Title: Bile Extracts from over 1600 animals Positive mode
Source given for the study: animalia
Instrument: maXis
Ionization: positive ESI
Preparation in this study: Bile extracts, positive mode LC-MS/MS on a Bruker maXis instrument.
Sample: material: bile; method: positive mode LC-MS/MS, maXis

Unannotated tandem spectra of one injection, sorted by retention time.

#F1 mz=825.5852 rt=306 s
{"m_z": [341.282, 342.285, 355.261, 356.264, 360.296, 373.275, 374.276, 415.277, 417.295, 418.299, 431.276, 432.278, 433.279, 435.304, 449.284], "h": [6, 5, 13, 9, 5, 7, 6, 7, 33, 10, 100, 25, 4, 7, 6]}

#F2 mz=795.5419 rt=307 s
{"m_z": [173.098, 311.198, 333.222, 351.231, 353.248, 355.217, 355.257, 369.241, 370.238, 371.250, 373.283, 387.251, 388.258, 389.254, 431.279], "h": [4, 15, 5, 10, 4, 4, 17, 65, 15, 4, 8, 100, 28, 6, 10]}

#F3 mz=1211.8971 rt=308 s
{"m_z": [341.282, 342.287, 355.261, 356.266, 359.293, 360.295, 373.273, 374.275, 375.286, 377.300, 391.283, 412.345, 426.320, 785.596, 803.605, 804.612, 817.588, 818.577], "h": [25, 5, 47, 10, 60, 14, 100, 31, 5, 5, 9, 8, 7, 6, 28, 12, 12, 8]}

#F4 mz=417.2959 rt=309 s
{"m_z": [109.101, 121.105, 133.099, 145.106, 159.115, 160.126, 163.151, 227.184, 231.165, 239.180, 265.195, 273.221, 381.313, 399.326, 414.249, 415.124, 415.181, 415.239], "h": [9, 5, 9, 6, 5, 8, 8, 6, 6, 8, 5, 8, 7, 5, 6, 5, 6, 100]}

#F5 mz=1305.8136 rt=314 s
{"m_z": [431.276, 432.179, 432.286, 433.190, 487.341, 489.237, 490.239, 491.230, 492.236, 839.558, 840.549, 840.593, 861.547, 895.636, 897.526, 898.526, 899.524, 900.520], "h": [39, 48, 12, 7, 6, 100, 29, 31, 5, 17, 8, 8, 9, 9, 33, 16, 15, 6]}

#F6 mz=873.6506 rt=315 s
{"m_z": [164.040, 225.167, 355.261, 356.260, 373.274, 374.282, 375.292, 393.228, 393.312, 394.317, 411.322, 412.331, 413.303, 429.286, 429.336, 430.342, 431.284, 487.337], "h": [18, 8, 75, 28, 49, 12, 9, 8, 100, 41, 87, 22, 9, 8, 36, 15, 15, 11]}

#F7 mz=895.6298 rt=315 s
{"m_z": [355.262, 356.256, 374.273, 412.330, 431.276, 432.176, 432.278, 433.279, 449.281, 485.307, 487.254, 487.340, 488.339, 489.231, 489.314, 490.237, 491.208, 491.237], "h": [10, 5, 6, 4, 100, 10, 28, 6, 10, 4, 5, 37, 15, 29, 5, 7, 6, 6]}

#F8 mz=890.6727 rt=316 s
{"m_z": [355.259, 356.273, 373.270, 374.281, 391.283, 393.314, 394.317, 411.323, 412.329, 425.307, 426.315, 427.280, 429.331, 431.277, 432.275, 453.272, 479.284, 487.337], "h": [100, 30, 71, 25, 11, 47, 17, 65, 17, 10, 19, 19, 36, 84, 23, 9, 14, 27]}

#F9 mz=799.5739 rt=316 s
{"m_z": [245.153, 337.253, 355.262, 356.265, 357.269, 373.271, 374.278, 391.284, 413.264], "h": [4, 7, 100, 25, 5, 41, 9, 6, 11]}

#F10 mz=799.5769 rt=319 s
{"m_z": [175.150, 227.180, 247.171, 319.247, 337.255, 341.286, 355.262, 356.264, 357.270, 359.276, 373.274, 374.276, 413.278, 431.258, 431.287, 473.310], "h": [4, 4, 5, 4, 7, 6, 100, 27, 6, 7, 38, 14, 5, 4, 6, 10]}

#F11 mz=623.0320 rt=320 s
{"m_z": [269.939, 287.950, 289.944, 290.930, 291.934, 331.952, 351.962, 393.970, 413.975, 415.974, 455.988, 475.992, 477.990, 478.988, 540.006, 541.003, 558.016, 623.033], "h": [5, 5, 7, 6, 5, 9, 9, 20, 13, 12, 20, 22, 38, 5, 100, 13, 34, 98]}

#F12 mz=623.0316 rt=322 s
{"m_z": [289.940, 329.956, 331.954, 351.960, 353.958, 393.968, 395.965, 413.975, 415.972, 455.987, 457.982, 475.996, 477.989, 478.977, 540.005, 541.011, 558.014, 623.032], "h": [5, 5, 11, 11, 5, 20, 5, 14, 12, 20, 5, 23, 39, 5, 94, 11, 31, 100]}

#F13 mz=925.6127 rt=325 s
{"m_z": [355.262, 356.263, 365.320, 366.319, 373.269, 374.275, 383.327, 384.334, 401.335, 408.176, 441.335, 442.338, 459.345, 460.340, 463.288, 464.290, 481.296, 482.302], "h": [73, 17, 30, 9, 61, 15, 51, 14, 27, 33, 23, 11, 27, 11, 100, 27, 94, 30]}

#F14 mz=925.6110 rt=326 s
{"m_z": [355.262, 356.258, 365.315, 373.273, 374.272, 383.329, 384.333, 401.340, 402.347, 408.182, 441.333, 459.341, 462.263, 463.285, 464.288, 481.295, 482.298, 922.021], "h": [100, 21, 28, 59, 19, 61, 23, 31, 11, 66, 28, 35, 14, 89, 31, 72, 29, 14]}

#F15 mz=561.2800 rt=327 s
{"m_z": [141.018, 142.940, 144.939, 148.006, 160.851, 160.932, 215.179, 337.236, 431.286, 441.333, 546.338, 561.281], "h": [7, 100, 4, 11, 4, 4, 9, 7, 5, 6, 4, 96]}

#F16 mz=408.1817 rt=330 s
{"m_z": [105.072, 143.091, 145.105, 152.035, 160.028, 184.074, 194.043, 195.113, 239.158, 245.160, 280.211, 287.213, 321.149, 355.269, 366.160, 390.181, 393.285, 408.178], "h": [9, 5, 8, 19, 6, 11, 5, 5, 7, 5, 5, 5, 17, 10, 18, 6, 12, 100]}

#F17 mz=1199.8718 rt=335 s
{"m_z": [357.277, 415.279, 416.283, 417.289, 433.290, 434.294, 807.577], "h": [5, 100, 27, 5, 29, 8, 5]}

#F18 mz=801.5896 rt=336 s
{"m_z": [337.251, 355.262, 356.266, 357.277, 358.279, 373.272, 374.275, 408.178], "h": [5, 100, 24, 49, 10, 41, 10, 11]}

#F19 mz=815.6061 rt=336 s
{"m_z": [184.074, 337.250, 355.261, 357.276, 369.277, 370.281, 373.270, 387.290, 388.292], "h": [6, 11, 11, 9, 100, 28, 5, 47, 11]}

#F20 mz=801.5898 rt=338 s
{"m_z": [337.250, 339.265, 355.261, 356.266, 357.276, 358.280, 373.272, 374.274, 408.178, 413.265, 415.279], "h": [6, 4, 100, 26, 49, 12, 45, 12, 6, 4, 4]}

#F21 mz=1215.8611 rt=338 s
{"m_z": [395.291, 413.299, 415.281, 416.284, 426.321, 431.276, 432.280, 433.285, 449.286, 823.557, 824.567], "h": [10, 4, 16, 4, 4, 100, 27, 8, 7, 26, 13]}

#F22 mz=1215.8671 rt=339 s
{"m_z": [357.280, 395.294, 396.294, 413.267, 415.281, 431.276, 432.281, 449.288, 823.567, 824.575], "h": [5, 14, 5, 13, 13, 100, 26, 7, 14, 8]}

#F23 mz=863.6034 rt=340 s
{"m_z": [471.227, 471.306, 472.236, 472.310, 473.229, 473.312], "h": [19, 100, 6, 29, 8, 7]}

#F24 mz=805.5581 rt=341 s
{"m_z": [355.261, 356.265, 357.275, 373.273, 413.265, 414.267, 415.280, 416.283, 433.291], "h": [24, 10, 10, 8, 100, 27, 68, 15, 11]}

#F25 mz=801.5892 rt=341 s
{"m_z": [337.249, 355.260, 356.262, 357.277, 358.282, 373.272, 374.275, 413.263, 414.269, 415.277], "h": [7, 100, 27, 27, 7, 53, 15, 60, 13, 11]}

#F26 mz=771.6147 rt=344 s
{"m_z": [149.137, 175.150, 189.163, 201.161, 215.179, 229.196, 243.214, 257.227, 325.285, 337.251, 339.272, 343.297, 344.301, 355.262, 356.263, 357.277, 358.282, 373.267], "h": [8, 8, 6, 6, 11, 8, 10, 9, 12, 11, 7, 90, 23, 31, 8, 100, 26, 7]}

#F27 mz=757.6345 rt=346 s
{"m_z": [95.089, 135.117, 149.134, 161.136, 163.153, 175.146, 189.160, 203.179, 207.176, 215.179, 229.194, 243.216, 257.217, 261.230, 325.284, 343.295, 344.303, 473.322], "h": [5, 8, 8, 5, 8, 7, 10, 10, 5, 8, 11, 8, 5, 5, 16, 100, 23, 7]}

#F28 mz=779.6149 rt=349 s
{"m_z": [399.282, 400.276, 401.301, 402.307, 403.284, 419.312], "h": [13, 5, 100, 27, 4, 13]}

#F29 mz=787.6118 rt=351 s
{"m_z": [184.079, 273.220, 337.252, 338.257, 343.288, 344.297, 355.262, 356.270, 357.216, 357.265, 359.301, 373.270, 374.275, 399.281, 413.268, 415.288], "h": [18, 4, 10, 5, 5, 4, 100, 15, 5, 12, 5, 30, 12, 15, 5, 7]}

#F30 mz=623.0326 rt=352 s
{"m_z": [245.935, 289.942, 311.950, 331.954, 351.957, 353.957, 393.971, 413.981, 415.972, 455.989, 457.980, 475.990, 477.990, 478.986, 540.005, 541.006, 558.016, 623.030], "h": [6, 8, 6, 11, 10, 7, 23, 13, 13, 19, 8, 21, 41, 5, 100, 15, 39, 97]}

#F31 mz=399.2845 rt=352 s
{"m_z": [107.087, 131.090, 133.104, 135.120, 145.100, 147.116, 159.120, 161.134, 171.116, 185.138, 187.148, 213.166, 227.182, 241.194, 254.200, 255.205, 383.327, 399.287], "h": [12, 12, 11, 15, 24, 19, 12, 15, 15, 15, 13, 17, 16, 13, 20, 24, 49, 100]}

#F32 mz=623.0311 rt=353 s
{"m_z": [125.993, 269.941, 287.952, 289.942, 331.955, 351.962, 393.967, 395.968, 413.976, 415.971, 455.987, 475.989, 477.985, 478.987, 540.007, 541.012, 558.016, 623.031], "h": [6, 6, 6, 6, 13, 7, 21, 5, 15, 13, 19, 23, 35, 5, 100, 16, 33, 84]}

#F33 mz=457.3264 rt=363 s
{"m_z": [165.094, 248.078, 259.052, 411.260, 455.313, 457.323], "h": [2, 3, 3, 2, 14, 100]}

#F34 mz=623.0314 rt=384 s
{"m_z": [184.076, 289.943, 329.960, 331.952, 351.963, 353.956, 393.969, 395.969, 413.975, 415.971, 455.988, 457.978, 475.991, 477.989, 540.004, 541.008, 558.017, 623.030], "h": [6, 8, 6, 10, 7, 6, 26, 5, 17, 13, 16, 5, 18, 43, 100, 14, 29, 92]}

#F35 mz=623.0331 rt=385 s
{"m_z": [269.936, 289.944, 290.931, 291.941, 331.952, 351.956, 393.969, 413.977, 415.977, 455.990, 457.983, 475.996, 477.986, 478.992, 540.005, 541.011, 558.020, 623.030], "h": [6, 8, 5, 5, 13, 8, 22, 18, 15, 16, 7, 25, 35, 7, 100, 11, 30, 79]}

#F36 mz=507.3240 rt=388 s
{"m_z": [104.107, 121.995, 123.114, 125.001, 149.132, 184.081, 202.085, 215.179, 367.319, 507.330], "h": [3, 2, 2, 7, 3, 7, 2, 2, 2, 100]}

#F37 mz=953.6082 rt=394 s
{"m_z": [281.230, 355.261, 373.262, 374.267, 375.300, 381.314, 393.316, 394.305, 411.325, 412.332, 429.334, 765.594, 783.560, 783.591, 801.597, 819.590, 820.619, 837.633], "h": [15, 52, 38, 23, 16, 15, 76, 24, 100, 45, 16, 16, 17, 17, 16, 16, 19, 17]}

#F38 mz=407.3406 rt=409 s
{"m_z": [105.070, 124.961, 124.998, 184.072, 185.079, 201.140, 264.213, 264.269, 265.272, 266.272, 303.131, 311.167, 405.182], "h": [4, 4, 9, 100, 12, 4, 10, 60, 13, 4, 5, 4, 5]}

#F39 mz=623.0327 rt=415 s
{"m_z": [287.950, 289.939, 290.924, 331.949, 351.960, 353.947, 373.958, 393.968, 413.970, 415.966, 455.988, 457.978, 475.987, 477.993, 540.005, 541.010, 558.021, 623.033], "h": [6, 8, 7, 13, 8, 7, 7, 24, 14, 18, 19, 6, 21, 39, 100, 12, 29, 97]}

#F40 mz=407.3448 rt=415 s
{"m_z": [95.076, 124.999, 149.026, 184.007, 184.074, 186.078, 264.218, 264.268, 265.273], "h": [4, 9, 15, 5, 100, 5, 6, 57, 21]}

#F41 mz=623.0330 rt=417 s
{"m_z": [289.940, 331.952, 351.959, 353.954, 393.971, 411.986, 413.973, 415.973, 416.967, 455.989, 475.991, 477.991, 494.002, 539.913, 540.004, 541.016, 558.018, 623.029], "h": [7, 12, 11, 7, 25, 7, 16, 13, 7, 21, 19, 34, 7, 10, 100, 9, 36, 99]}

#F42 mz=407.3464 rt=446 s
{"m_z": [125.001, 184.073, 185.079, 264.266, 265.275], "h": [5, 100, 8, 51, 11]}

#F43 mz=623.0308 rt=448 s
{"m_z": [287.950, 289.950, 331.950, 351.956, 353.962, 393.969, 395.969, 413.975, 415.973, 455.989, 457.990, 475.996, 477.987, 540.007, 541.011, 558.020, 559.010, 623.034], "h": [8, 7, 16, 11, 6, 25, 5, 14, 11, 16, 8, 20, 40, 100, 10, 34, 6, 67]}

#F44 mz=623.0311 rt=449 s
{"m_z": [289.944, 331.956, 351.958, 353.954, 373.970, 393.967, 413.970, 415.969, 455.987, 457.981, 475.992, 477.984, 478.979, 539.913, 540.006, 540.999, 558.017, 623.032], "h": [13, 12, 13, 7, 6, 20, 15, 11, 22, 7, 25, 32, 6, 9, 100, 12, 30, 90]}

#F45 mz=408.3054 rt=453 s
{"m_z": [125.000, 184.073, 250.176, 264.268, 265.277], "h": [8, 100, 7, 37, 12]}

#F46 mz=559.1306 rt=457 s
{"m_z": [116.074, 176.059, 218.914, 226.953, 227.041, 287.000, 357.061, 559.132], "h": [3, 3, 3, 3, 3, 3, 4, 100]}

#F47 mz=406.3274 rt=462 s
{"m_z": [125.002, 184.073, 185.079, 264.265, 265.264], "h": [14, 100, 8, 43, 10]}

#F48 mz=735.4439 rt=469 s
{"m_z": [140.071, 144.019, 184.074, 185.075, 186.080, 200.927, 200.956, 252.212, 270.978, 735.454], "h": [4, 5, 100, 5, 7, 5, 5, 4, 5, 30]}

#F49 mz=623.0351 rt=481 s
{"m_z": [125.994, 274.931, 289.939, 331.954, 351.952, 353.950, 373.968, 393.970, 413.971, 415.978, 455.984, 457.996, 475.989, 477.992, 540.005, 541.001, 558.015, 623.035], "h": [7, 7, 7, 19, 11, 7, 7, 23, 18, 12, 22, 9, 19, 52, 100, 13, 32, 97]}

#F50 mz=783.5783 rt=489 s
{"m_z": [184.073, 185.080, 189.009, 301.140, 393.198, 393.295, 394.296, 395.299, 413.264, 414.263], "h": [100, 6, 4, 8, 5, 74, 23, 6, 55, 8]}

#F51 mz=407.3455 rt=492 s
{"m_z": [184.074, 185.079, 264.268, 265.270], "h": [100, 7, 45, 10]}

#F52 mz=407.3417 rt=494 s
{"m_z": [184.031, 184.074, 185.077, 264.266, 265.272], "h": [5, 100, 11, 39, 7]}

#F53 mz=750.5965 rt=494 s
{"m_z": [184.075, 189.014, 301.140, 413.264, 414.269, 415.273], "h": [11, 6, 14, 100, 33, 5]}

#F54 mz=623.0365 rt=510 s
{"m_z": [287.947, 289.948, 290.927, 311.953, 331.957, 351.957, 393.934, 393.968, 413.974, 415.973, 455.987, 475.996, 477.986, 478.986, 540.003, 541.014, 558.022, 623.032], "h": [7, 8, 11, 7, 12, 10, 8, 19, 19, 19, 27, 31, 48, 9, 87, 10, 32, 100]}

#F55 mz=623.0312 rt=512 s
{"m_z": [216.927, 285.951, 290.924, 331.951, 333.950, 393.965, 413.972, 415.974, 455.985, 457.986, 475.996, 477.989, 478.986, 540.005, 540.996, 558.020, 559.012, 623.028], "h": [10, 9, 11, 14, 13, 29, 15, 12, 28, 11, 28, 54, 10, 100, 13, 40, 9, 100]}

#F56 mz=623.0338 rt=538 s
{"m_z": [158.964, 216.921, 226.946, 287.935, 289.913, 331.945, 351.951, 393.973, 413.978, 415.972, 455.997, 475.989, 477.990, 539.899, 540.007, 540.996, 558.014, 623.030], "h": [18, 15, 14, 12, 12, 22, 12, 39, 23, 18, 17, 16, 51, 15, 100, 13, 38, 92]}

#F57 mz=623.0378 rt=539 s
{"m_z": [158.964, 216.921, 245.932, 311.294, 351.947, 352.946, 391.980, 393.966, 413.970, 415.970, 455.985, 457.983, 475.995, 477.980, 540.000, 541.019, 558.017, 623.035], "h": [11, 10, 15, 10, 14, 10, 10, 28, 17, 16, 21, 18, 28, 31, 100, 10, 44, 94]}

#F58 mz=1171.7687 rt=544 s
{"m_z": [216.920, 218.926, 226.948, 259.155, 294.939, 336.931, 386.883, 430.907, 456.913, 520.823, 568.838, 754.588, 826.637, 835.651, 903.601, 1169.750, 1169.837, 1171.771], "h": [6, 4, 17, 4, 4, 4, 3, 4, 3, 3, 3, 4, 3, 5, 4, 4, 4, 100]}

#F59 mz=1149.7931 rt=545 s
{"m_z": [120.083, 147.108, 226.952, 230.151, 231.156, 248.159, 249.164, 554.500, 582.487, 583.483, 683.537, 736.576, 754.587, 811.606, 811.640, 812.632, 829.655, 830.655], "h": [24, 12, 18, 42, 13, 100, 13, 19, 17, 15, 18, 16, 18, 15, 20, 16, 26, 13]}

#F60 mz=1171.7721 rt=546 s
{"m_z": [158.967, 216.906, 226.949, 252.876, 334.835, 336.944, 362.925, 430.906, 498.900, 530.849, 570.707, 692.857, 835.635, 835.676, 846.670, 1032.746, 1169.823, 1171.771], "h": [3, 4, 14, 4, 3, 4, 5, 5, 4, 3, 3, 4, 5, 5, 4, 3, 8, 100]}

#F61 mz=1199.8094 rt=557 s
{"m_z": [149.995, 158.964, 200.950, 225.051, 226.954, 260.929, 294.931, 430.882, 430.918, 498.864, 556.729, 734.814, 766.806, 773.141, 787.466, 837.677, 1199.807], "h": [3, 4, 3, 2, 11, 2, 3, 3, 6, 4, 3, 3, 3, 3, 2, 3, 100]}

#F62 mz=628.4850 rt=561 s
{"m_z": [216.924, 226.950, 560.498, 561.426, 561.504, 562.505], "h": [4, 9, 100, 8, 61, 12]}

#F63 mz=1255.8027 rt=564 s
{"m_z": [158.951, 216.928, 226.949, 362.935, 395.912, 498.878, 560.507, 819.360, 835.668, 862.667, 1006.777, 1188.801, 1213.851, 1241.789, 1253.816, 1255.799], "h": [6, 5, 11, 6, 4, 5, 8, 5, 5, 5, 4, 6, 6, 4, 5, 100]}

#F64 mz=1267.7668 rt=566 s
{"m_z": [1197.781, 1199.516, 1199.576, 1199.782, 1200.250, 1200.780, 1201.582, 1201.649, 1201.786, 1202.778], "h": [6, 10, 12, 100, 5, 83, 8, 8, 39, 18]}

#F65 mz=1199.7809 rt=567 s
{"m_z": [219.180, 226.956, 655.832, 731.337, 799.587, 1197.379, 1197.744, 1197.802, 1199.784], "h": [2, 3, 2, 2, 2, 2, 3, 4, 100]}

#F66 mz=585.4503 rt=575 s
{"m_z": [158.927, 158.963, 175.040, 176.072, 216.916, 226.944, 252.870, 310.802, 333.164, 453.256, 487.361, 521.227, 529.394, 530.402, 583.453, 585.450], "h": [4, 8, 5, 8, 6, 16, 4, 5, 4, 10, 4, 6, 12, 8, 4, 100]}

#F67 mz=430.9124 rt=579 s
{"m_z": [158.966, 159.968, 226.951, 317.170], "h": [100, 6, 60, 5]}

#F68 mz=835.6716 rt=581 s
{"m_z": [134.994, 146.964, 146.985, 158.965, 200.955, 226.950, 294.929, 295.948, 325.027, 326.906, 362.925, 430.919, 652.470, 652.607, 776.578, 777.581], "h": [5, 5, 9, 19, 5, 100, 17, 7, 6, 4, 29, 12, 6, 9, 20, 5]}

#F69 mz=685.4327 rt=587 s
{"m_z": [685.433], "h": [100]}

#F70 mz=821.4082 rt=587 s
{"m_z": [685.435, 686.441, 687.447], "h": [100, 47, 11]}

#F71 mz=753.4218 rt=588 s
{"m_z": [226.950, 495.263, 685.430, 686.438, 687.431], "h": [7, 7, 100, 55, 16]}

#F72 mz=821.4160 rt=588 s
{"m_z": [226.949, 685.310, 685.430, 686.435, 687.443], "h": [7, 5, 100, 46, 12]}

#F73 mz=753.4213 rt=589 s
{"m_z": [135.001, 158.961, 216.920, 226.947, 272.982, 551.322, 685.285, 685.435, 686.442, 687.385, 687.445, 703.461], "h": [5, 6, 9, 14, 5, 4, 6, 100, 39, 6, 12, 5]}

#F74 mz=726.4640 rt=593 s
{"m_z": [685.435, 686.438, 687.447], "h": [100, 48, 16]}
